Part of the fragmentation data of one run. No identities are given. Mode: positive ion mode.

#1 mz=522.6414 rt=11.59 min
       M/Z     I(rel)
   108.001         60
   386.422         38
   455.523         41
   464.732         56
   507.769         34
   519.523         53
   519.795         47
   520.079         41
   520.773         46
   520.813        100

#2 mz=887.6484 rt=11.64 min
       M/Z     I(rel)
   548.491          8
   549.498         30
   550.501         10
   559.487         10
   591.527         33
   592.528         16
   608.538         20
   609.546        100
   610.550         37
   611.551          9

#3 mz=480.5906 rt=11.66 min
       M/Z     I(rel)
   155.170         81
   224.188        100
   258.229         83
   331.785         76
   371.322         87
   377.374         87
   413.475         94
   416.976         83
   431.108         72
   477.740         80

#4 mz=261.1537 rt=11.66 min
       M/Z     I(rel)
   104.005         94
   117.029         80
   179.065         94
   191.072         82
   249.221        100
   259.140         82
   259.231         88

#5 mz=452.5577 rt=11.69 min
       M/Z     I(rel)
   167.035         85
   183.058         81
   195.231         77
   225.236         75
   229.950        100
   241.892         87
   249.017         81
   371.328         79
   388.436         83
   395.110         83

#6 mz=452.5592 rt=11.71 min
       M/Z     I(rel)
   227.071         73
   253.231         60
   260.152         65
   283.272         85
   351.135        100
   371.335         75
   387.432         65
   449.346         60

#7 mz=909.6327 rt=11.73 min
       M/Z     I(rel)
   537.468         12
   555.485         13
   581.478         27
   582.483         10
   587.527         19
   588.528         10
   613.520         11
   614.521          9
   631.538        100
   632.541         34

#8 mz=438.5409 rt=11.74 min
       M/Z     I(rel)
   127.169         54
   315.249         58
   342.947         60
   371.328        100
   372.331         49
   399.378         57
   406.410         58
   436.369         44
   436.697         47

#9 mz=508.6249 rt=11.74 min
       M/Z     I(rel)
   108.015         62
   127.093         48
   222.145         71
   299.749         51
   371.319         64
   439.364         48
   453.990         54
   490.862         51
   492.769        100
   506.763         79

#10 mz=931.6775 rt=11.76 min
       M/Z     I(rel)
   503.467         52
   565.499        100
   566.508         38
   593.543         55
   594.544         36
   606.517         46
   607.527         48
   653.592         98
   885.951         40
   886.951         55

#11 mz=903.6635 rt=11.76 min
       M/Z     I(rel)
   227.055         18
   537.470         19
   552.515         18
   555.485         23
   565.500         17
   566.504         22
   581.479         44
   613.518         21
   625.580         59
   631.537        100

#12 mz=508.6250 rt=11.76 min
       M/Z     I(rel)
   264.151         42
   371.329         97
   491.775         34
   492.775        100
   493.770         59
   505.491         36
   505.770         36
   506.570         41
   506.757         83
   506.791         98

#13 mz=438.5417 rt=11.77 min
       M/Z     I(rel)
   147.182         60
   171.220         60
   184.977         94
   185.972         82
   201.046         60
   344.293        100
   371.329         97
   420.502         73
   422.316         56
   436.285         79

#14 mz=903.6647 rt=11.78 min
       M/Z     I(rel)
   227.052         18
   537.468         16
   538.493         19
   581.481         41
   587.527         20
   613.515         19
   625.583         26
   626.594         17
   631.538        100
   632.544         14

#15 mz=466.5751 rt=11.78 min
       M/Z     I(rel)
   206.062         32
   277.101         36
   280.988         38
   290.313         32
   329.151         48
   413.778         37
   444.292         39
   463.720        100
   464.492         36
   464.720         68

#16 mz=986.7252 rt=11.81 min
       M/Z     I(rel)
   227.052         22
   503.470         22
   591.534         20
   606.521         24
   607.525        100
   608.534         48
   609.533         26
   885.956         76
   886.961         66
   887.965         26

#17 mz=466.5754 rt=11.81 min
       M/Z     I(rel)
   227.052         26
   261.173         16
   318.079         19
   325.822         18
   326.328         20
   331.832         15
   463.718         71
   464.513         25
   464.724        100
   464.947         20

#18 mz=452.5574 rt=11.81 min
       M/Z     I(rel)
   127.171         90
   167.183         83
   191.072         67
   196.997         71
   243.737        100
   261.141         67
   383.445         73
   414.438         69
   450.949         60

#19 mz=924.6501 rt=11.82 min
       M/Z     I(rel)
   552.521         32
   553.522         30
   554.524         26
   613.522         19
   642.586         21
   645.564         19
   919.992         16
   921.002        100
   922.005         59
   922.431         32

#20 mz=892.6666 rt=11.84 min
       M/Z     I(rel)
   549.497         23
   550.499         38
   591.526         19
   592.529         30
   609.543         52
   610.549         70
   611.552         37
   888.972        100
   889.975         57
   890.978         28

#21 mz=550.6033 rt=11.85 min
       M/Z     I(rel)
   152.179          9
   197.179         11
   239.234         10
   322.938         10
   378.457        100
   379.463         28
   393.478         10
   481.363         16
   482.382          9
   534.680         10

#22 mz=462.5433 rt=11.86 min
       M/Z     I(rel)
   158.998        100
   203.182         44
   227.001         50
   297.157         54
   331.293         49
   343.374         61
   380.227         58
   393.292         64
   399.319         56
   460.385         77

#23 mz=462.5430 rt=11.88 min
       M/Z     I(rel)
   158.963         49
   213.906         32
   226.950        100
   237.110         29
   242.289         29
   266.286         31
   289.277         27
   323.151         31
   385.233         36
   393.198         74

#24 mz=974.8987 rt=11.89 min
       M/Z     I(rel)
   430.916         27
   494.563         79
   495.564         33
   631.252         30
   871.510         30
   872.508         41
   909.547        100
   910.552         47
   911.559         37
   931.539         29

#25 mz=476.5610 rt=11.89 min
       M/Z     I(rel)
   228.228         52
   238.244         30
   242.273         28
   256.262        100
   256.308         34
   257.127         27
   271.127         28
   356.202         28
   424.327         28
   474.493         26

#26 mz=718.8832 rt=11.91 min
       M/Z     I(rel)
   158.962         98
   214.153        100
   226.950         67
   361.231         63
   362.920         55
   494.573         80
   495.587         54
   569.578         54
   687.409         63
   715.432         57

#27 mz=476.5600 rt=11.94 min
       M/Z     I(rel)
   165.128         52
   228.234         48
   256.261        100
   264.245         56
   312.325         58
   344.211         65
   362.973         63
   365.944         65
   473.489         85
   474.769         53

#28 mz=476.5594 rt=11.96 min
       M/Z     I(rel)
   111.143         37
   256.317        100
   271.031         36
   330.411         34
   363.007         36
   433.278         36
   445.876         34
   473.456         34
   474.454         40
   474.912         36

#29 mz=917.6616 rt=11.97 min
       M/Z     I(rel)
   551.391        100
   552.397         71
   553.402         24
   554.401          6
   579.390         15
   607.396         13
   639.427         31
   640.430         13
   830.758         18
   831.763         11

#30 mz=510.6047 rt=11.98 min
       M/Z     I(rel)
   227.012          6
   256.319          9
   257.324          5
   352.878          5
   371.252          6
   489.937          5
   492.656         24
   493.661         16
   507.451          6
   508.694        100

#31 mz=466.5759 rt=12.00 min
       M/Z     I(rel)
   147.903         28
   158.965         41
   226.948         28
   242.282        100
   243.283         56
   362.056         25
   409.308         25
   463.505         45
   464.513         44
   464.557         27

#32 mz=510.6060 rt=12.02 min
       M/Z     I(rel)
   169.097          8
   284.326          7
   429.843          7
   440.153          7
   492.546         14
   493.537         11
   494.555          9
   507.535          9
   507.804         10
   508.580        100

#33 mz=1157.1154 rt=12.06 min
       M/Z     I(rel)
   226.949         10
   362.935          5
   370.722          5
   494.566        100
   495.567         48
   496.568         18
   592.850          5
   685.432          9
   909.543          9
   911.551          7

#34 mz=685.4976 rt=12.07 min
       M/Z     I(rel)
   683.427        100

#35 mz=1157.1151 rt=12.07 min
       M/Z     I(rel)
   226.948         16
   362.930          5
   430.296          5
   494.563        100
   495.564         42
   498.895          6
   702.854          6
   909.555          8
   910.558          6
   953.515          6

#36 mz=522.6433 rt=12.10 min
       M/Z     I(rel)
   226.946         33
   242.281         42
   268.304         34
   270.314        100
   294.325         31
   312.328         32
   320.861         60
   340.353         44
   448.753         35
   520.578         91

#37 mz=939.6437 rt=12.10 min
       M/Z     I(rel)
   277.136         41
   277.175         67
   362.928         43
   537.222         90
   574.255         54
   585.249         45
   613.236         39
   629.237        100
   630.236         84
   631.246         49

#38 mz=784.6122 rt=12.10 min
       M/Z     I(rel)
   107.073          6
   122.095        100
   123.094         23
   124.086         11
   226.948          9
   228.956          7
   242.931          6
   663.459          8
   685.429         12
   781.678         10

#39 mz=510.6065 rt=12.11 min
       M/Z     I(rel)
   123.118         10
   135.067          8
   170.971          8
   226.952          8
   254.281         12
   270.313         12
   492.547         11
   493.552         17
   507.331         13
   508.580        100

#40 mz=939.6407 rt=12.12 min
       M/Z     I(rel)
   226.947        100
   537.223         45
   573.249         79
   574.245         58
   617.281         44
   629.237         65
   630.237         54
   634.879         43
   661.259         87
   937.591         50

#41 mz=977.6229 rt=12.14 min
       M/Z     I(rel)
   226.950         40
   537.222         24
   593.206         79
   631.251        100
   632.256         55
   871.508         36
   909.546         75
   910.550         49
   931.535         89
   932.541         30

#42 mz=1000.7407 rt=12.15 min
       M/Z     I(rel)
   531.235         50
   559.234         22
   590.246         27
   591.256        100
   592.261         37
   593.261         21
   869.559         81
   870.560         60
   871.551         14
   901.524         11

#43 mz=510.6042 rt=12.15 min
       M/Z     I(rel)
   254.288          9
   270.313         14
   353.100          9
   359.323          9
   468.355          9
   492.553         12
   493.545         10
   507.330         13
   508.321         12
   508.580        100

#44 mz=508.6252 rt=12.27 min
       M/Z     I(rel)
   181.082         56
   226.952         48
   254.281         51
   268.310         67
   352.404         47
   378.223         67
   492.549        100
   493.546         58
   506.529         64
   506.555         70

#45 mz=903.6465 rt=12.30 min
       M/Z     I(rel)
   226.950         16
   362.923         13
   511.243         22
   537.224         79
   555.234         56
   581.213         54
   587.261         25
   613.238         28
   625.262         14
   631.250        100

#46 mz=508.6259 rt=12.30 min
       M/Z     I(rel)
   226.948         77
   254.283         61
   256.254         83
   270.322         53
   283.337         46
   295.278         47
   439.150         50
   492.547        100
   506.528         55
   506.575         75

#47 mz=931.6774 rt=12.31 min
       M/Z     I(rel)
   226.953         52
   362.924         38
   565.247        100
   593.271        100
   594.275         42
   607.256         39
   653.292         78
   654.306         43
   655.291         47
   929.521         38

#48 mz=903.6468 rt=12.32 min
       M/Z     I(rel)
   226.949         21
   537.223         80
   538.245         13
   555.236         52
   564.255         12
   581.211         43
   587.260         44
   613.239         40
   625.268         13
   631.251        100

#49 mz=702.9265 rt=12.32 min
       M/Z     I(rel)
   158.962         38
   226.950        100
   362.927         32
   430.913         78
   466.528         19
   498.900         34
   566.882         18
   634.859         19
   698.986         20
   699.991         18

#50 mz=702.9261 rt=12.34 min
       M/Z     I(rel)
   158.963         13
   226.950         51
   294.940          8
   362.923         19
   430.912        100
   466.523         15
   498.897         24
   566.891         29
   669.469          7
   698.978          6

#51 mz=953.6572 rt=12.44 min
       M/Z     I(rel)
   226.951         38
   532.240         37
   591.257         39
   592.269         37
   593.270         37
   618.310         85
   619.311         54
   678.325        100
   869.561         60
   897.614         69

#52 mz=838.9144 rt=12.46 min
       M/Z     I(rel)
   158.964         16
   226.951        100
   227.949         12
   362.934         12
   430.912         21
   502.878         10
   566.890         30
   634.877         12
   702.868         29
   770.854         11

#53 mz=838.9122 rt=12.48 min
       M/Z     I(rel)
   158.964         11
   205.074          6
   226.951        100
   362.931         17
   430.917         14
   498.898         12
   566.890         29
   567.892         11
   634.878         20
   702.871         28

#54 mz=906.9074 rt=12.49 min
       M/Z     I(rel)
   226.950         85
   537.227         69
   538.233         24
   555.240         49
   581.219         52
   587.262         29
   613.246         37
   631.255        100
   632.255         42
   770.852         26

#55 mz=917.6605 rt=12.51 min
       M/Z     I(rel)
   551.314         43
   552.320         27
   561.296         15
   579.310         14
   621.324         64
   622.329         28
   623.308         25
   639.336         35
   640.341         15
   917.660        100

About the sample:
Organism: Cyanobacteria
MS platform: maXis
Preparation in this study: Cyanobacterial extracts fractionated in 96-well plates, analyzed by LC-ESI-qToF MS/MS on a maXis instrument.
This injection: method: LC-ESI-qToF MS/MS, maXis
Data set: Cyanobacteria
MassIVE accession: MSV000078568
